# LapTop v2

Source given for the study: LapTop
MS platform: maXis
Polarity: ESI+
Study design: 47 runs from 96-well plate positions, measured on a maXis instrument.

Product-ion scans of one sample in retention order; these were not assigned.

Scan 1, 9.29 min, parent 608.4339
[96.9078,23] [129.9849,42] [158.9654,22] [174.0318,18] [197.9700,24] [200.9489,19] [213.9547,20] [221.9782,22] [226.9500,86] [265.9621,100] [270.9717,31] [289.1824,19] [327.1779,19] [339.0495,20] [384.8930,19] [401.9419,25] [462.5157,19] [538.9034,19] [564.7251,22] [575.3270,19] [579.4843,23] [589.4050,38] [589.7407,41] [591.1346,25] [605.0699,22] [605.4468,24] [605.4650,31] [605.4814,20]

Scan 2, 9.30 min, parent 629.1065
[135.0016,35] [158.9649,59] [226.9507,51] [227.9589,39] [308.3426,40] [317.1760,100] [318.1748,36] [426.9763,40] [458.3382,48] [485.9773,41] [558.4057,42] [558.8992,48] [603.0562,47] [604.0871,42] [605.4907,40] [609.3871,48] [625.5051,44] [626.5126,62] [626.5704,52] [626.8940,43] [627.2126,40] [627.4709,42]

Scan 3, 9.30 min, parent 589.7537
[108.0462,35] [111.0747,40] [129.9877,43] [143.0883,37] [183.1221,33] [184.8835,36] [226.9536,35] [283.9846,45] [285.0949,37] [298.2786,36] [318.8364,36] [320.9526,41] [333.2089,39] [377.1839,33] [385.2637,43] [415.9821,37] [417.7036,32] [418.0613,46] [430.9178,32] [547.7103,41] [548.5950,34] [574.0112,42] [582.6192,34] [587.3931,46] [587.4273,64] [587.5507,100] [587.9224,39] [588.0558,43]

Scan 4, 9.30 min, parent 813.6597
[83.9199,31] [129.9885,61] [158.9645,48] [159.9725,33] [163.9560,31] [226.9527,100] [227.9554,41] [265.9628,53] [268.9610,34] [305.1801,32] [306.9544,43] [488.8749,36] [542.3435,33] [543.3350,38] [559.3271,33] [708.7245,34] [721.4232,56] [728.0112,36] [733.4911,50] [760.4807,36] [765.8354,38] [784.2278,31] [786.0053,39] [798.4311,36] [802.0032,34] [810.6071,32] [810.6243,46] [811.9003,39]

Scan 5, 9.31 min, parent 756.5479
[146.1397,35] [158.9666,36] [226.9509,100] [265.9613,66] [347.8388,32] [435.9480,34] [472.3310,35] [498.8935,37] [589.0689,34] [720.0010,33] [725.4721,31] [736.4825,53] [738.9191,32] [740.7311,33] [741.4620,31] [744.0146,33] [744.8665,31] [753.2072,33] [753.5068,67] [753.5853,51] [753.8347,31] [753.9523,32] [754.0053,45] [754.1366,55] [754.1725,56] [754.4952,89] [754.7478,35] [754.8165,43]

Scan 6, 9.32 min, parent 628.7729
[129.9865,18] [149.0205,13] [217.0783,20] [218.9252,15] [283.2615,14] [317.1755,100] [318.1793,32] [329.2505,25] [341.8528,16] [430.2906,13] [443.2988,14] [448.3290,14] [486.9421,15] [564.0306,17] [566.8821,15] [590.0732,15] [593.9489,13] [605.9115,14] [608.3958,13] [623.6816,16] [624.9307,15] [625.5023,24] [626.1473,14] [626.5090,30] [627.1678,19]

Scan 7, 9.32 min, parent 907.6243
[158.9663,28] [226.9523,100] [229.8990,17] [265.9608,21] [345.2031,17] [362.9260,63] [430.9130,72] [498.9036,26] [502.9437,15] [566.8918,16] [628.7824,16] [634.8762,42] [688.5880,15] [701.6218,15] [702.8544,20] [783.4872,17] [824.1343,17] [837.4781,19] [849.8099,16] [872.6028,59] [873.1173,42] [873.6068,43] [874.1140,18] [903.6750,31] [904.6541,41] [905.5688,16] [905.5986,23] [905.6815,41]

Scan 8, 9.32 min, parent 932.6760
[56.9317,18] [115.0775,18] [158.9625,35] [175.0748,17] [226.9527,45] [235.1510,17] [362.9286,23] [368.2159,21] [429.2929,21] [430.9181,29] [451.1757,17] [503.9610,19] [686.7993,17] [730.3706,20] [743.8411,17] [756.5536,19] [796.7742,18] [828.8222,17] [836.0803,17] [851.5789,18] [866.6685,24] [867.6711,28] [889.6519,18] [929.6547,62] [929.7173,67] [929.8330,17] [930.6587,50] [931.1600,100]

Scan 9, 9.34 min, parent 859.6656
[134.0444,30] [158.9628,27] [167.0027,29] [174.1630,27] [197.9865,32] [226.9513,100] [233.0820,27] [245.1040,26] [265.9612,37] [279.9575,27] [314.9707,32] [362.9106,39] [455.2993,28] [519.4125,27] [603.3922,29] [604.4246,43] [715.1875,30] [740.4445,30] [778.5246,27] [801.5416,31] [822.0521,27] [843.6358,27] [855.6693,28] [856.2338,27] [856.5400,27] [856.6936,34] [857.6000,30] [857.6603,57]

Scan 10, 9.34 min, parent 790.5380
[226.9527,34] [265.9633,13] [294.9255,12] [311.9368,12] [430.9134,22] [469.9096,16] [626.6103,11] [729.5702,12] [730.8599,14] [747.2783,11] [756.0166,17] [756.5283,100] [757.0330,49] [757.5318,38] [758.0282,36] [759.0173,17] [765.8425,16] [768.8503,14] [769.1639,15] [769.1844,13] [777.4597,11] [787.0930,13] [787.5647,13] [788.0577,12] [788.5884,18] [788.8528,11] [788.9742,14] [789.0348,12]

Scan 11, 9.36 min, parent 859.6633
[129.9889,63] [149.0194,37] [158.9635,57] [226.9498,97] [240.1172,35] [249.9377,41] [251.1181,36] [265.9630,45] [288.0508,34] [454.1545,33] [535.4423,36] [603.4128,47] [697.4545,34] [715.4430,37] [737.4500,39] [757.5554,34] [792.5986,100] [793.6022,50] [796.0115,34] [797.0161,39] [802.1951,53] [816.0424,35] [823.2045,41] [841.7195,39] [844.3698,38] [856.5629,49] [857.6175,69] [857.6664,90]

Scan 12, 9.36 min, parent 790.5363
[158.9681,23] [196.2224,11] [226.9511,14] [362.9250,17] [430.9306,15] [475.0103,12] [480.4346,12] [488.8752,12] [498.8938,15] [510.3294,13] [591.8719,11] [638.6396,12] [659.5073,11] [665.3010,12] [756.5240,85] [757.0309,100] [757.5294,35] [758.0414,22] [765.5402,12] [768.8477,14] [769.1577,17] [770.5234,13] [786.5872,12] [787.5521,26] [787.8420,21] [788.5506,24] [788.5878,12] [788.7811,12]

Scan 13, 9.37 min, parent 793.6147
[265.9585,20] [267.1217,14] [301.1361,17] [302.9886,13] [520.2650,13] [553.9132,13] [725.8100,17] [737.6066,13] [755.5097,14] [756.5359,61] [756.6416,14] [757.0330,100] [757.5277,45] [757.6923,13] [758.0260,20] [758.5366,19] [759.0408,15] [760.6675,16] [762.5005,19] [769.1792,19] [772.5660,13] [775.9081,14] [790.5531,23] [790.7574,14] [790.8916,15] [791.0258,15] [791.2104,14] [791.5764,16]

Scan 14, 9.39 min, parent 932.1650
[141.1325,19] [226.9549,100] [283.8940,21] [304.9716,27] [337.1151,19] [353.0654,20] [362.9278,55] [365.1352,51] [399.3680,19] [456.8789,21] [458.9428,24] [605.8943,24] [662.9789,20] [792.5861,31] [793.5862,45] [866.6739,27] [867.6633,34] [876.5617,54] [878.8951,20] [906.6246,22] [928.6374,23] [928.7063,20] [928.8011,33] [929.0724,22] [929.5677,30] [929.6527,25] [929.7009,45] [930.6605,55]

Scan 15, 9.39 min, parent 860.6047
[90.9778,22] [130.0069,22] [149.0169,26] [158.9630,66] [158.9830,22] [196.1052,23] [226.9514,53] [251.0328,23] [255.1518,23] [265.9627,38] [275.1173,23] [324.8941,22] [430.9118,30] [447.9037,22] [546.3985,22] [603.3987,27] [675.5087,23] [692.9991,24] [727.1708,28] [757.0208,32] [757.5274,23] [792.5902,79] [792.6816,31] [793.5957,100] [794.6041,40] [817.8492,24] [857.6634,62] [858.6746,36]

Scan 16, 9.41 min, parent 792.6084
[123.0798,14] [158.9665,16] [201.0626,13] [226.9519,26] [265.9614,14] [294.9373,15] [317.0246,11] [366.8588,14] [385.9238,12] [453.3496,12] [619.4429,12] [693.5233,14] [706.8255,11] [756.5245,100] [757.0295,82] [757.5215,65] [758.0353,26] [758.5332,12] [766.1730,12] [771.1783,13] [773.2183,11] [777.2769,13] [777.5208,16] [788.1982,12] [789.5404,19] [790.0193,14] [790.0685,13] [792.5982,83]

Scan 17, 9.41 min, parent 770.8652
[147.1151,12] [158.9681,13] [162.0620,13] [197.9756,16] [226.9512,100] [227.9597,19] [240.0987,11] [253.1168,11] [261.1588,11] [262.2550,20] [265.9632,11] [320.1801,11] [362.9234,51] [365.1620,12] [366.1469,12] [379.1098,13] [430.9172,61] [498.9044,17] [510.9900,13] [572.5402,16] [573.5336,16] [590.5552,13] [741.5352,13] [757.2215,11] [758.9901,13] [768.4699,12] [768.7311,14] [768.7693,15]

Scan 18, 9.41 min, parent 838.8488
[158.9630,15] [226.9496,100] [245.1476,11] [265.9601,19] [294.9342,18] [362.9235,38] [401.9370,21] [430.9117,49] [431.9145,15] [433.3446,32] [498.9037,28] [566.8864,36] [634.8694,16] [702.9670,15] [756.5251,21] [757.0326,21] [757.4787,12] [785.8941,16] [793.8416,12] [806.8484,11] [815.5652,11] [825.8082,12] [826.5284,11] [835.5610,22] [836.0643,13] [836.6160,13] [837.2541,13] [838.8464,11]

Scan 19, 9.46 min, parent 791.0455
[158.9643,11] [200.9638,15] [226.9518,27] [265.9593,36] [362.9292,36] [388.8708,11] [447.8953,11] [702.8630,25] [708.4649,12] [744.1766,13] [756.5228,63] [756.9282,11] [757.0258,100] [757.5265,53] [758.0316,22] [758.5179,17] [764.4756,14] [764.5385,21] [770.5491,14] [770.8609,12] [777.7198,15] [777.7864,11] [778.0138,12] [787.5739,15] [788.5534,31] [789.0261,14] [789.5436,20] [791.0561,11]

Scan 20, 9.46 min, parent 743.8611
[164.9198,26] [173.1568,56] [201.1104,28] [214.1531,31] [226.9513,64] [265.9623,100] [266.9687,25] [334.9810,25] [362.9232,45] [401.9379,49] [430.9095,58] [469.9170,35] [475.3546,26] [487.3222,29] [488.3121,28] [643.3566,27] [687.5341,25] [714.9637,25] [722.1495,31] [723.4594,27] [725.1579,28] [733.4962,32] [739.8489,31] [740.2493,32] [740.5490,27] [740.8283,25] [741.1599,25] [741.5477,39]

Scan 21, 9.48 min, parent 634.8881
[88.9726,13] [90.9757,16] [158.9638,67] [158.9949,14] [159.9625,15] [160.9727,13] [162.9416,17] [176.9692,15] [191.0368,15] [197.9728,13] [205.2062,15] [207.9415,13] [210.0920,14] [221.0163,13] [226.9535,100] [227.9854,15] [283.2579,21] [293.0368,15] [311.2548,13] [337.1007,14] [430.9055,13] [445.2690,13] [447.2939,13] [470.6772,13] [590.4148,17] [599.9545,18] [615.8942,12] [631.9280,13]

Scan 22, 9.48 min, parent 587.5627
[129.9911,100] [158.9631,53] [165.9430,57] [212.9814,46] [226.9508,49] [226.9836,44] [243.9410,39] [244.9763,37] [261.8372,39] [265.9528,38] [277.1364,35] [285.1151,32] [287.1671,37] [302.1999,32] [308.2833,49] [315.1260,47] [317.2051,62] [321.2235,37] [333.2143,37] [473.8709,39] [496.3119,44] [544.8705,49] [556.3870,42] [585.7964,71]

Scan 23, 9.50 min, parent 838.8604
[90.9754,12] [111.0433,7] [112.0894,7] [158.9650,41] [184.1058,7] [213.1266,7] [216.9379,8] [223.1264,8] [226.9518,100] [227.9532,14] [241.0982,8] [265.9612,12] [293.0063,7] [294.9406,8] [362.9293,34] [430.9116,19] [566.9015,8] [635.8988,9] [702.8600,9] [711.4542,7] [729.4633,8] [742.4973,8] [772.4888,8] [788.5280,7] [817.5250,8] [820.8727,7] [836.1615,7] [836.5684,7]

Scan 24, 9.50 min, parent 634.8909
[90.9759,12] [135.0017,11] [142.0200,11] [158.9660,63] [176.9693,12] [216.9145,10] [226.9517,100] [227.9615,14] [246.1232,9] [265.9595,11] [283.2748,11] [294.9370,16] [318.1481,8] [327.2285,9] [337.1046,9] [344.1807,9] [353.2788,10] [362.9299,10] [366.1508,11] [372.8057,8] [388.2245,15] [479.1150,9] [575.3942,14] [589.4122,9] [603.9165,13] [631.1038,10] [632.5389,10] [633.0787,11]

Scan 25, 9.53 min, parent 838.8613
[112.0747,5] [158.9660,10] [175.0355,6] [226.9518,100] [227.9578,7] [265.9673,7] [297.0060,5] [362.9247,51] [430.9142,69] [431.9193,8] [498.8987,18] [544.2260,5] [566.8870,29] [634.8837,21] [702.8657,10] [756.5485,6] [770.8456,9] [805.7479,5] [813.2673,6] [817.5414,8] [817.8731,9] [821.5454,5] [822.5546,6] [822.9882,7] [835.8857,6] [836.5988,5] [836.6725,5] [836.8932,6]

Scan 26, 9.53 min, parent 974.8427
[206.9077,11] [226.9522,100] [227.9706,11] [285.0717,11] [294.9358,17] [323.0905,16] [352.0055,11] [362.9276,53] [375.3982,11] [403.8839,12] [430.9109,48] [431.9287,11] [498.8996,31] [537.9144,11] [566.8906,36] [617.2971,12] [634.8752,59] [702.8593,19] [703.8928,15] [733.6104,11] [770.8537,13] [838.8356,20] [840.5665,13] [893.0727,11] [908.4711,11] [909.5923,14] [970.7302,11] [972.7244,15]

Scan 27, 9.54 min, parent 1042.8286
[62.9688,10] [90.9873,9] [94.9892,8] [109.1031,8] [129.9839,13] [158.9629,21] [217.0757,8] [226.9507,100] [227.9516,8] [233.0853,9] [282.2249,10] [294.9450,19] [329.0333,8] [335.1614,8] [362.9272,46] [401.9375,9] [405.2158,9] [430.9139,28] [431.9161,10] [472.9065,8] [498.8988,8] [503.3145,8] [551.3190,9] [566.8876,33] [699.5015,8] [702.8741,8] [785.9727,9] [1039.6898,10]

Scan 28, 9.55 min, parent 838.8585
[90.9772,8] [118.8736,5] [127.8439,5] [129.9836,6] [131.0043,5] [139.0754,5] [158.9640,35] [164.9353,5] [226.9511,100] [227.9567,5] [311.9183,5] [329.2388,5] [335.9662,5] [342.0331,5] [355.2062,5] [362.9274,29] [430.9132,20] [488.8839,7] [498.8973,13] [674.6898,5] [712.4939,6] [719.7579,6] [790.7741,5] [812.5581,5] [818.5040,5] [818.8283,6] [820.2117,5] [830.7130,5]

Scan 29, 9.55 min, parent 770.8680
[90.9750,6] [133.0012,6] [139.0684,5] [158.9641,52] [185.8529,5] [226.9520,100] [227.9521,6] [243.9317,5] [265.9563,6] [294.9403,9] [296.9990,6] [298.9144,6] [322.8937,8] [359.2165,8] [362.9293,23] [430.9151,17] [480.8662,6] [485.2807,5] [485.4077,6] [566.8918,6] [596.8801,6] [689.4549,5] [724.8434,5] [737.0071,5] [756.1548,6] [767.4836,5] [767.5277,7] [768.5255,5]

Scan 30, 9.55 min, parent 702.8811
[158.9642,19] [180.0939,5] [226.9521,100] [227.9550,8] [251.1244,5] [276.9280,4] [294.9378,12] [361.9770,4] [362.9247,30] [363.9154,7] [363.9448,7] [379.9156,4] [421.0921,4] [430.9134,41] [431.9135,4] [434.9647,4] [498.9016,10] [565.1744,4] [566.8909,8] [567.8940,6] [623.3939,4] [633.1640,4] [637.0525,4] [648.0971,4] [678.1343,4] [680.7780,4] [681.4448,4] [683.9311,4]
